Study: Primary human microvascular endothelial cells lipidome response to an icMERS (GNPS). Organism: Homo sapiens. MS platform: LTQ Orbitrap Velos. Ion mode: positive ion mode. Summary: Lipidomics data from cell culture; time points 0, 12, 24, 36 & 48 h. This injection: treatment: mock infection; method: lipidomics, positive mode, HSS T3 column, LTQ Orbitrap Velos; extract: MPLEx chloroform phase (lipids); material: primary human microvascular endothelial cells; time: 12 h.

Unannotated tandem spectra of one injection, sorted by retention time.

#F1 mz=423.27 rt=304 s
347.2284 (4), 349.2268 (2), 363.1892 (4), 365.2247 (5), 377.3105 (32), 378.2878 (100), 379.2384 (2), 405.1927 (13), 406.2416 (4)

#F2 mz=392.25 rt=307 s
207.1122 (8), 224.1388 (4), 290.1830 (3), 307.1841 (3), 308.1957 (100), 374.2424 (35), 392.2523 (12)

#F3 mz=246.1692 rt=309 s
149.0884 (5), 185.1990 (2), 190.2162 (2), 201.1867 (4), 211.1165 (19), 218.2389 (2), 219.1661 (11), 228.2606 (9), 229.1678 (100)

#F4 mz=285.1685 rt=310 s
101.1145 (3), 169.2052 (8), 191.2413 (3), 240.2283 (10), 241.2262 (3), 250.1909 (3), 251.2390 (16), 268.1312 (29), 269.1766 (100), 271.3383 (3)

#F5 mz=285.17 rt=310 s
167.1886 (7), 197.0815 (7), 221.2368 (10), 225.1749 (12), 229.1455 (6), 239.2072 (56), 249.1880 (13), 253.1993 (6), 267.1603 (100), 268.2360 (10)

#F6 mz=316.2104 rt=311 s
102.0908 (33), 115.0387 (1), 123.1165 (8), 128.1066 (1), 159.0650 (1), 176.0913 (6), 184.1694 (2), 216.1226 (21), 316.2109 (100)

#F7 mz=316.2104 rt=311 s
102.0794 (100), 123.1215 (17), 176.0887 (13), 216.0890 (84), 253.1864 (10), 255.1753 (9), 271.1893 (14), 281.1694 (26), 298.2766 (31), 299.1763 (64)

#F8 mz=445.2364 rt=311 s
137.0570 (23), 181.0832 (80), 183.0623 (32), 195.0988 (100), 237.1456 (27), 239.1248 (49), 253.1403 (80), 313.1612 (49), 371.2038 (46), 445.2392 (54)

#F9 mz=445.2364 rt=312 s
137.1107 (15), 181.0890 (30), 195.1026 (72), 237.1244 (14), 239.1019 (13), 253.1283 (64), 311.1935 (32), 313.1359 (43), 371.2161 (100), 385.1972 (23)

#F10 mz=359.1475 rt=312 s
91.0537 (55), 105.0331 (4), 275.1780 (3), 302.1854 (100), 303.1886 (52)

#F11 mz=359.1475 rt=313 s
91.0662 (23), 97.0324 (12), 127.0468 (28), 145.0756 (20), 249.0696 (32), 251.1102 (94), 267.0466 (44), 302.2262 (100), 303.1852 (84), 341.1593 (41)

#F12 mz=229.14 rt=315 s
70.0713 (11), 96.0942 (67), 155.0820 (9), 156.0786 (38), 169.1226 (100), 183.1376 (23), 193.1085 (16), 194.1209 (7), 211.0975 (65), 212.1320 (9)

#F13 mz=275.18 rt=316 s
153.1125 (14), 215.1439 (10), 217.1987 (10), 219.0952 (56), 229.2279 (11), 233.1177 (9), 240.1639 (17), 247.2239 (13), 257.1718 (62), 258.1186 (100)

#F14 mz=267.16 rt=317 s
121.0863 (7), 123.0967 (19), 139.0877 (7), 169.1119 (16), 193.1466 (8), 207.1599 (7), 209.1180 (29), 221.0838 (13), 231.1867 (17), 249.1610 (100)

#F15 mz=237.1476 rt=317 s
115.0710 (9), 163.1584 (6), 167.0641 (17), 177.1285 (9), 179.1080 (30), 191.2382 (6), 195.1960 (7), 201.1361 (6), 209.1172 (8), 219.1475 (100)

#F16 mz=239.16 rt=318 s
113.0567 (10), 123.0956 (17), 139.1608 (6), 163.1172 (10), 179.1419 (16), 181.1603 (29), 193.1774 (13), 203.2031 (21), 211.0609 (8), 221.1631 (100)

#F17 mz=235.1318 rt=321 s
113.0592 (92), 123.0800 (9), 149.0593 (16), 167.0699 (22), 175.1112 (9), 179.0697 (14), 189.1271 (19), 217.0849 (12), 217.1217 (51), 235.1323 (100)

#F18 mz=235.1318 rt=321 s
113.0261 (62), 123.0627 (5), 161.1106 (6), 167.0618 (31), 175.1175 (8), 177.1095 (11), 179.1375 (9), 189.1361 (13), 193.1214 (10), 217.1198 (100)

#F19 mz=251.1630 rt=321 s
123.0800 (37), 147.1165 (12), 149.0592 (23), 151.0723 (13), 159.1163 (10), 187.1474 (14), 191.1423 (15), 233.1166 (18), 233.1523 (22), 251.1621 (100)

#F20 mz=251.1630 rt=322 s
123.0777 (44), 175.1663 (10), 187.1249 (9), 191.1363 (15), 193.1084 (11), 195.0831 (7), 205.1057 (13), 209.1520 (19), 215.1358 (19), 233.1348 (100)

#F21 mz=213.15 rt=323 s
97.0982 (4), 153.1765 (11), 155.0921 (6), 157.1726 (5), 167.1767 (26), 177.1468 (11), 181.1965 (4), 185.1068 (34), 195.1610 (100), 196.1930 (5)

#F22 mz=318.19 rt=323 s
97.1225 (11), 99.0747 (13), 113.0494 (21), 125.0649 (11), 157.0800 (12), 183.2076 (10), 255.1084 (20), 283.2838 (39), 300.2309 (32), 301.1711 (100)

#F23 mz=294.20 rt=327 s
209.1649 (6), 210.1667 (11), 211.1203 (3), 221.0812 (76), 222.1995 (3), 236.2556 (5), 238.1792 (4), 258.1805 (4), 276.2456 (41), 277.1719 (100)

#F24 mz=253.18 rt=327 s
123.0970 (13), 175.1098 (5), 177.0947 (6), 183.1278 (7), 193.1280 (8), 195.1592 (20), 207.1486 (7), 211.1722 (6), 217.1623 (14), 235.1687 (100)

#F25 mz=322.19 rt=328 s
99.0913 (15), 151.0720 (14), 220.1073 (82), 221.1505 (36), 222.1550 (30), 238.1175 (24), 251.1608 (87), 252.1639 (51), 277.1902 (100), 304.1646 (57)

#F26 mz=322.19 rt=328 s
96.9338 (10), 220.1869 (16), 251.1879 (37), 252.2917 (17), 264.2997 (10), 277.1751 (75), 287.0208 (82), 292.2325 (8), 304.2024 (100), 305.1556 (58)

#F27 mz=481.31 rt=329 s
157.1271 (11), 215.0874 (13), 369.2399 (21), 387.1463 (33), 405.2371 (55), 421.2625 (17), 423.2979 (48), 449.3359 (9), 463.2888 (44), 464.3528 (100)

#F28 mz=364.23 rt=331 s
113.0876 (9), 123.0606 (9), 140.1623 (31), 292.2354 (13), 304.3035 (15), 308.2218 (15), 318.3508 (9), 328.1873 (15), 346.2134 (100), 347.2426 (23)

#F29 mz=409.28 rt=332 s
277.1233 (7), 292.3246 (8), 293.2106 (25), 309.2263 (14), 349.2152 (9), 351.3089 (13), 363.2836 (7), 390.4720 (7), 391.3276 (66), 392.2867 (100)

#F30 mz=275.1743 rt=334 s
149.0431 (9), 155.0627 (11), 203.0936 (13), 217.1171 (9), 219.2082 (13), 221.0910 (73), 231.1482 (8), 249.2154 (8), 259.1455 (100), 260.1038 (9)
